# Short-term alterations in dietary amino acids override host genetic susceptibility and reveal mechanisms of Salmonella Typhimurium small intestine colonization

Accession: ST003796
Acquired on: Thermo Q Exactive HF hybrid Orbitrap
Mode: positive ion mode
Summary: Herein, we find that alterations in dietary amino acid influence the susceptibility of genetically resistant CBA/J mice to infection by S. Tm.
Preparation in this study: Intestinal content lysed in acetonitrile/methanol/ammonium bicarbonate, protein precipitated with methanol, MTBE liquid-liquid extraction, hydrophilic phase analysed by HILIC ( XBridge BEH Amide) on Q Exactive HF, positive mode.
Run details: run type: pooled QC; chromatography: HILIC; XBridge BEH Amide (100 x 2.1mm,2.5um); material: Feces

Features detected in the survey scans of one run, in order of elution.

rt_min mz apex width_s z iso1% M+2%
9.43 400.7189 3.3e5 7 - - -
9.45 422.7573 2.1e6 8 2 40 -
9.45 375.2242 9.6e5 8 1 21 -
9.45 406.2115 8.0e5 7 - - -
9.45 403.1936 6.5e5 8 - - -
9.45 408.2088 5.7e5 5 - - -
9.45 771.3996 4.5e5 7 - - -
9.45 475.7384 4.3e5 5 2 77 -
9.45 406.1571 3.4e5 8 - - -
9.45 289.1507 3.3e5 15 - - -
9.47 116.0706 2.3e6 8 1 7 -
9.47 262.1035 2.2e6 8 - - -
9.47 115.0866 5.3e5 8 - - -
9.49 345.2133 1.8e6 14 1 17 -
9.49 651.2819 1.3e6 13 1 30 9
9.49 299.1352 1.2e6 7 1 9 -
9.49 317.1933 1.1e6 13 - - -
9.49 461.2719 1.1e6 8 1 21 -
9.49 521.2391 9.1e5 8 - - -
9.49 374.2141 7.6e5 8 - - -
9.49 391.1457 5.7e5 9 - - -
9.49 465.2095 5.4e5 9 - - -
9.49 448.2767 3.6e5 11 - - -
9.49 614.3051 3.6e5 8 2 71 -
9.49 432.2443 3.4e5 9 - - -
9.52 431.2613 1.1e6 9 1 16 -
9.52 725.2457 8.7e5 5 - - -
9.52 298.1511 6.6e5 5 - - -
9.52 557.2930 6.6e5 8 2 76 -
9.52 387.1985 6.3e5 7 - - -
9.52 546.3253 5.8e5 5 - - -
9.52 203.1027 5.7e5 7 - - -
9.52 718.9040 5.7e5 7 2 77 -
9.52 487.2875 5.5e5 9 - - -
9.52 479.6053 5.1e5 7 3 99 -
9.52 373.2195 4.9e5 8 - - -
9.52 664.3627 4.4e5 7 1 38 -
9.52 496.2516 4.2e5 7 1 28 -
9.52 247.1531 4.0e5 7 - - -
9.52 637.2661 3.3e5 5 - - -
9.52 304.1871 3.1e5 5 - - -
9.52 309.1293 3.1e5 7 - - -
9.52 434.2375 3.1e5 5 - - -
9.54 360.1500 2.3e6 6 1 12 -
9.54 85.0288 2.1e6 4 - - -
9.54 97.0287 1.8e6 8 1 6 -
9.54 361.2082 1.5e6 9 1 19 -
9.54 416.2142 1.4e6 6 1 19 -
9.54 127.0390 1.3e6 8 - - -
9.54 145.0497 1.3e6 8 - - -
9.54 359.2037 1.0e6 8 - - -
9.54 487.1658 8.0e5 8 1 30 -
9.54 193.1136 6.9e5 6 - - -
9.54 130.5480 6.2e5 8 - - -
9.54 280.1392 5.8e5 13 1 13 -
9.54 475.2876 5.6e5 8 1 21 -
9.54 404.2505 4.5e5 9 - - -
9.54 472.2450 4.3e5 5 2 41 -
9.54 222.6558 4.2e5 6 - - -
9.54 373.2083 3.5e5 9 - - -
9.54 545.3050 3.0e5 5 - - -
9.54 362.1669 2.9e5 9 - - -
9.56 163.0602 2.4e6 6 1 7 -
9.56 247.1403 2.0e6 6 - - -
9.56 406.1456 1.7e6 6 1 15 -
9.56 278.0872 1.6e6 15 1 12 -
9.56 356.1565 1.2e6 8 1 17 -
9.56 389.2145 9.5e5 6 - - -
9.56 278.1235 9.4e5 15 - - -
9.56 454.2412 8.5e5 6 - - -
9.56 385.2195 6.6e5 9 - - -
9.56 328.1392 5.7e5 12 - - -
9.56 367.1725 5.0e5 12 - - -
9.56 837.8893 4.8e5 8 2 61 -
9.56 307.1025 4.7e5 6 - - -
9.56 549.2135 4.2e5 6 - - -
9.56 726.2680 4.2e5 11 - - -
9.56 386.2395 3.4e5 14 - - -
9.56 289.0918 3.3e5 8 - - -
9.56 774.9101 3.2e5 5 2 102 -
9.56 130.5511 3.1e5 8 - - -
9.56 204.0868 3.1e5 6 - - -
9.56 638.2145 3.0e5 9 - - -
9.56 109.0284 2.9e5 6 - - -
9.58 274.1398 1.9e6 17 1 13 -
9.58 476.2719 9.7e5 6 1 19 -
9.58 282.1184 8.1e5 12 1 10 -
9.58 260.0532 7.0e5 8 - - -
9.58 340.1616 6.6e5 9 - - -
9.58 695.3593 6.6e5 7 2 54 -
9.58 146.1289 6.1e5 7 - - -
9.58 383.2037 4.9e5 5 - - -
9.58 458.1993 4.9e5 8 - - -
9.58 444.1714 4.5e5 17 - - -
9.58 278.0982 3.2e5 9 - - -
9.58 422.2497 2.9e5 17 - - -
9.60 462.2875 1.6e6 7 2 52 -
9.60 341.1566 8.4e5 8 - - -
9.60 408.2346 5.2e5 12 - - -
9.60 416.2504 4.4e5 11 - - -
9.60 400.2308 4.1e5 15 - - -
9.60 319.1976 4.1e5 7 - - -
9.60 488.2830 3.6e5 12 - - -
9.60 372.2242 3.4e5 19 - - -
9.60 408.7629 3.4e5 7 - - -
9.62 386.2146 8.8e5 8 1 20 -
9.62 438.2350 5.5e5 7 - - -
9.62 381.1882 5.0e5 13 1 23 -
9.62 685.3751 4.6e5 7 2 84 -
9.62 365.1817 4.0e5 8 - - -
9.62 402.2347 4.0e5 8 - - -
9.62 502.2984 3.0e5 8 - - -
9.62 358.1974 2.9e5 7 - - -
9.65 586.2893 2.5e6 8 2 60 -
9.65 303.1777 9.4e5 12 - - -
9.65 700.3263 6.9e5 7 1 25 -
9.65 431.2362 5.4e5 11 - - -
9.65 415.2427 4.9e5 11 2 40 -
9.65 462.2562 4.8e5 15 1 22 -
9.65 475.2509 4.5e5 6 - - -
9.65 445.2773 4.2e5 8 1 19 -
9.65 787.4318 3.3e5 8 1 39 -
9.67 257.1246 1.8e6 6 - - -
9.67 360.2242 7.9e5 7 1 14 -
9.67 319.1249 7.3e5 8 - - -
9.67 417.2453 5.7e5 13 - - -
9.67 359.1924 4.5e5 14 - - -
9.67 267.1565 4.1e5 7 - - -
9.67 347.2038 3.6e5 8 - - -
9.69 331.1976 1.7e6 8 1 12 -
9.69 219.1341 1.3e6 7 - - -
9.69 375.1989 1.1e6 7 - - -
9.69 835.8918 1.0e6 7 2 80 -
9.69 378.2480 9.2e5 7 2 39 -
9.69 377.1304 5.3e5 7 - - -
9.69 437.1340 4.3e5 7 1 21 -
9.69 328.1616 4.2e5 12 - - -
9.69 574.3338 4.0e5 7 2 56 -
9.69 711.4027 3.9e5 8 3 116 -
9.69 374.2400 3.6e5 8 - - -
9.69 562.2832 3.5e5 6 1 52 -
9.72 342.1397 2.2e6 8 1 13 -
9.72 346.2084 1.4e6 10 1 8 -
9.72 275.1714 1.3e6 11 1 18 93
9.72 415.2245 5.2e5 6 2 36 -
9.72 517.2737 4.5e5 6 - - -
9.72 324.1290 3.6e5 7 - - -
9.72 416.2982 3.1e5 7 - - -
9.72 358.1609 2.9e5 7 - - -
9.74 248.0879 2.2e6 8 1 11 -
9.74 222.6559 1.6e6 7 2 19 -
9.74 314.1710 8.1e5 7 - - -
9.74 571.3147 4.5e5 8 2 45 -
9.74 457.2044 3.4e5 8 1 22 -
9.74 661.3516 2.9e5 7 - - -
9.76 397.2558 8.1e5 8 1 16 -
9.76 344.1815 6.0e5 7 - - -
9.76 257.1791 5.1e5 11 2 37 -
9.76 532.3096 3.5e5 8 - - -
9.76 430.2166 3.3e5 7 2 52 -
9.76 233.1376 3.0e5 7 - - -
9.76 404.2259 2.9e5 8 - - -
9.78 522.8139 1.4e6 7 2 65 -
9.78 416.2257 1.2e6 7 - - -
9.78 448.2403 5.9e5 7 - - -
9.78 271.1037 4.8e5 7 - - -
9.78 447.2562 4.3e5 11 1 22 -
9.78 320.1648 4.2e5 16 - - -
9.78 520.7960 3.4e5 5 2 55 -
9.78 488.2585 2.9e5 11 - - -
9.81 286.1398 2.3e6 7 1 16 -
9.81 399.1447 1.6e6 8 1 21 -
9.81 474.2682 7.8e5 7 1 16 -
9.81 359.2036 7.6e5 10 1 11 -
9.81 685.2590 5.0e5 14 1 29 -
9.81 689.2111 3.8e5 15 1 25 -
9.81 336.1881 3.2e5 22 - - -
9.83 319.1976 1.7e6 5 1 14 -
9.83 347.1926 1.4e6 7 1 13 -
9.83 285.1194 1.3e6 7 - - -
9.83 456.7430 7.3e5 8 2 44 -
9.83 422.2761 6.5e5 7 1 21 -
9.83 211.6419 3.1e5 7 2 35 -
9.83 386.2149 3.0e5 8 - - -
9.85 118.0862 8.4e5 81 - - -
9.85 479.7874 5.2e5 7 2 60 -
9.85 487.3604 5.2e5 8 - - -
9.85 755.3096 3.6e5 7 2 77 -
9.85 244.1840 3.5e5 9 - - -
9.85 574.3191 3.4e5 7 1 52 -
9.88 684.2558 1.9e6 14 - - -
9.88 333.1881 7.0e5 7 - - -
9.88 472.1664 6.3e5 20 - - -
9.88 293.1819 4.6e5 18 1 13 -
9.90 270.1197 2.6e6 12 1 10 -
9.90 303.1776 1.5e6 7 1 9 -
9.90 314.1460 9.0e5 10 - - -
9.90 386.1669 6.2e5 8 - - -
9.90 434.2589 5.3e5 7 - - -
9.90 337.2026 5.3e5 16 - - -
9.90 433.7403 4.9e5 8 - - -
9.90 461.2719 3.5e5 11 - - -
9.90 420.2458 3.1e5 8 - - -
9.92 517.2752 9.9e5 7 2 53 -
9.92 663.3803 9.2e5 7 2 77 -
9.92 570.3245 4.1e5 11 1 26 -
9.92 388.2192 3.6e5 5 - - -
9.92 335.6107 3.2e5 19 - - -
9.92 338.7437 3.1e5 19 - - -
9.94 361.1827 7.8e5 15 - - -
9.94 258.1745 6.8e5 7 2 23 -
9.94 376.1462 6.7e5 10 - - -
9.94 405.2095 4.6e5 7 - - -
9.94 300.1192 4.6e5 29 1 25 -
9.94 344.1814 4.3e5 7 - - -
9.94 524.2564 3.5e5 5 - - -
9.97 343.1234 1.3e6 7 - - -
9.97 333.1773 7.1e5 17 1 12 -
9.97 535.2936 6.5e5 8 2 71 -
9.97 365.1055 5.1e5 7 - - -
9.97 607.2960 4.9e5 7 3 100 -
9.97 130.0976 4.0e5 21 - - -
9.97 376.2187 4.0e5 11 - - -
9.97 385.1828 4.0e5 8 - - -
9.97 374.2146 3.5e5 8 - - -
9.97 254.6532 3.0e5 12 - - -
9.99 243.1089 1.8e6 7 - - -
9.99 84.2914 8.9e5 21 - - -
9.99 910.4416 6.1e5 5 2 68 -
9.99 335.1562 4.9e5 21 - - -
9.99 84.2930 4.5e5 19 - - -
10.01 536.2187 2.1e6 7 1 20 -
10.01 519.1922 1.9e6 7 1 21 -
10.01 305.1821 1.5e6 10 1 13 -
10.01 205.1185 1.4e6 5 - - -
10.01 563.7965 5.6e5 7 2 56 -
10.01 673.3359 4.0e5 12 1 36 -
10.01 405.1969 3.5e5 7 - - -
10.03 271.1037 1.5e6 8 - - -
10.03 303.1776 1.2e6 7 - - -
10.03 488.2578 6.9e5 7 - - -
10.03 349.2078 5.4e5 7 - - -
10.03 267.1567 3.6e5 8 - - -
10.03 591.3456 3.3e5 8 2 72 -
10.03 359.1545 3.3e5 25 - - -
10.03 683.3960 2.9e5 5 2 72 -
10.06 377.2031 6.1e5 7 1 22 -
10.06 244.1714 4.7e5 7 2 19 -
10.06 487.3352 4.4e5 7 - - -
10.06 431.2364 4.0e5 7 - - -
10.06 757.3860 3.3e5 8 2 81 -
10.08 388.2919 2.0e6 7 1 19 -
10.08 360.1989 1.7e6 7 1 12 -
10.08 194.6497 7.0e5 8 2 34 -
10.08 390.2097 4.4e5 8 - - -
10.08 351.1640 4.0e5 7 2 35 -
10.08 487.2150 2.9e5 7 - - -
10.10 684.2559 2.5e6 7 1 30 11
10.10 346.2082 6.7e5 7 1 19 -
10.10 362.2031 6.5e5 22 - - -
10.10 359.2289 5.1e5 10 - - -
10.10 689.2110 4.9e5 6 - - -
10.10 341.1565 3.9e5 10 - - -
10.13 543.2707 7.3e5 7 2 61 -
10.13 347.1676 5.7e5 7 - - -
10.13 360.1767 5.1e5 7 - - -
10.13 309.1492 4.4e5 20 - - -
10.13 391.1937 3.9e5 15 - - -
10.13 676.3260 3.3e5 7 - - -
10.13 357.1828 2.9e5 6 - - -
10.15 401.0609 2.2e6 7 1 8 -
10.15 838.4053 4.2e5 7 2 102 -
10.15 372.1515 3.6e5 17 - - -
10.17 539.3303 1.3e6 7 1 28 -
10.17 319.1725 6.0e5 8 - - -
10.17 404.2142 5.7e5 8 - - -
10.17 291.1303 3.5e5 7 - - -
10.17 362.1303 3.4e5 7 - - -
10.17 403.2303 3.4e5 7 - - -
10.17 430.1555 3.2e5 17 - - -
10.20 291.1552 2.0e6 17 1 13 -
10.20 389.2143 1.1e6 7 - - -
10.20 273.1445 7.8e5 15 1 15 -
10.20 494.7332 5.2e5 7 2 51 -
10.20 84.0812 4.8e5 26 - - -
10.20 617.3252 4.6e5 15 - - -
10.20 534.2885 3.9e5 7 - - -
10.20 320.1821 2.9e5 11 - - -
10.22 595.3244 8.5e5 7 2 61 -
10.22 331.1476 7.3e5 15 1 15 -
10.22 77.2896 5.5e5 17 - - -
10.22 497.7697 3.9e5 9 2 73 -
10.22 224.1759 3.9e5 14 - - -
10.22 393.7215 3.7e5 7 2 48 -
10.22 438.7249 3.5e5 7 - - -
10.22 265.6866 3.0e5 6 - - -
10.24 332.1928 1.7e6 7 1 11 -
10.24 604.3052 5.1e5 8 1 29 -
10.24 328.1251 4.3e5 8 1 14 -
10.24 346.1834 3.7e5 8 - - -
10.27 241.0312 1.4e6 7 - - -
10.27 279.6772 9.7e5 7 2 21 -
10.27 411.2464 6.4e5 7 1 23 -
10.27 383.2403 6.0e5 8 1 20 -
10.27 206.1270 3.4e5 6 - - -
10.29 319.1613 1.7e6 7 1 13 -
10.29 308.1814 1.4e6 11 - - -
10.29 291.1663 1.4e6 7 1 10 -
10.29 363.1873 1.1e6 10 1 14 -
10.29 572.2424 1.1e6 7 1 27 -
10.29 376.2188 6.8e5 6 - - -
10.29 390.1983 4.8e5 9 - - -
10.29 447.2197 4.6e5 7 - - -
10.29 418.2044 3.1e5 10 - - -
10.29 741.9052 3.0e5 4 2 58 -
10.29 402.2825 2.9e5 7 - - -
10.31 335.1924 7.9e5 7 - - -
10.31 475.2256 5.7e5 6 - - -
10.31 846.3083 5.5e5 10 1 34 -
10.31 433.2408 3.8e5 7 - - -
10.31 316.6843 3.6e5 6 - - -
10.34 851.2585 4.3e5 6 - - -
10.36 318.1771 6.1e5 8 - - -
10.36 298.1874 3.6e5 8 - - -
10.36 151.0276 3.3e5 8 - - -
10.38 351.2061 5.2e5 7 2 35 -
10.38 423.9547 4.7e5 12 - - -
10.38 296.9427 4.5e5 12 - - -
10.38 424.9559 3.0e5 12 - - -
10.40 684.2555 1.7e6 8 1 24 8
10.40 243.0004 7.0e5 12 - - -
10.40 146.0299 6.1e5 12 1 13 13
10.40 355.9799 5.1e5 10 - - -
10.40 689.1979 4.8e5 7 1 43 36
10.40 268.0143 3.8e5 12 - - -
10.40 315.6878 3.3e5 7 - - -
10.42 156.0307 6.0e5 13 1 11 -
10.45 337.9692 2.0e6 12 - - -
10.45 338.9703 8.7e5 12 - - -
10.45 339.9664 8.2e5 10 1 25 18
10.45 182.9625 6.9e5 12 - - -
10.45 378.9959 4.6e5 12 - - -
10.45 268.9479 3.6e5 12 - - -
10.45 74.0323 3.4e5 8 - - -
10.47 82.5376 2.5e6 8 - - -
10.47 73.5318 2.0e6 12 - - -
10.47 94.0453 1.6e6 10 - - -
10.47 316.9774 1.6e6 8 1 28 35
10.47 82.0143 1.5e6 12 - - -
10.47 192.0618 6.9e5 13 - - -
10.47 171.0434 6.2e5 13 - - -
10.47 109.0246 6.2e5 13 - - -
10.47 283.0261 6.1e5 10 - - -
10.47 244.0237 5.8e5 8 1 13 -
10.47 161.9706 5.6e5 8 - - -
10.47 170.0462 4.7e5 13 1 15 -
10.47 206.9922 4.5e5 8 - - -
10.47 309.9743 4.4e5 12 - - -
10.47 384.9522 4.3e5 6 - - -
10.47 83.5363 3.8e5 12 - - -
10.47 549.7681 3.5e5 8 2 74 -
10.47 83.0380 3.1e5 9 - - -
10.47 184.9600 3.0e5 12 - - -
10.47 269.0104 3.0e5 12 - - -
10.49 522.2030 1.2e6 10 1 17 -
10.49 129.0200 9.2e5 13 1 12 -
10.49 243.9972 8.6e5 12 - - -
10.49 221.0078 6.6e5 8 - - -
10.49 445.1152 6.1e5 13 1 45 31
10.49 347.1674 5.5e5 8 - - -
10.49 132.0142 4.6e5 13 - - -
10.49 319.1612 4.1e5 9 - - -
10.49 429.1023 3.6e5 12 - - -
10.49 150.0514 3.6e5 12 - - -
10.51 252.1629 6.9e5 7 2 22 -
10.53 616.3183 7.6e5 8 2 44 -
10.53 298.0527 4.2e5 7 - - -
10.58 309.1822 6.5e5 10 - - -
10.58 348.1874 5.3e5 6 - - -
10.60 246.1338 3.0e5 18 - - -
10.63 291.1550 2.1e6 10 1 14 -
10.63 273.1444 1.4e6 10 1 14 -
10.63 331.1474 1.2e6 9 1 12 -
10.63 77.2896 8.7e5 10 - - -
10.63 218.1864 8.3e5 11 1 9 -
10.63 617.3237 5.4e5 6 1 29 -
10.63 990.0025 5.0e5 9 2 96 -
10.63 365.2094 4.4e5 7 2 38 -
10.63 77.2910 4.1e5 10 - - -
10.63 349.1718 4.0e5 7 1 13 -
10.65 293.1356 2.2e6 8 1 13 -
10.65 479.2900 1.8e6 7 2 50 -
10.65 846.3086 6.7e5 9 1 37 -
10.68 353.2182 1.2e6 8 1 19 -
10.68 584.8015 9.3e5 7 2 67 -
10.68 422.2248 4.4e5 7 - - -
10.70 383.2287 1.8e6 13 1 19 7
10.70 516.3256 5.7e5 10 1 23 -
10.70 564.7884 3.2e5 7 2 58 -
10.70 762.8259 2.9e5 7 2 67 -
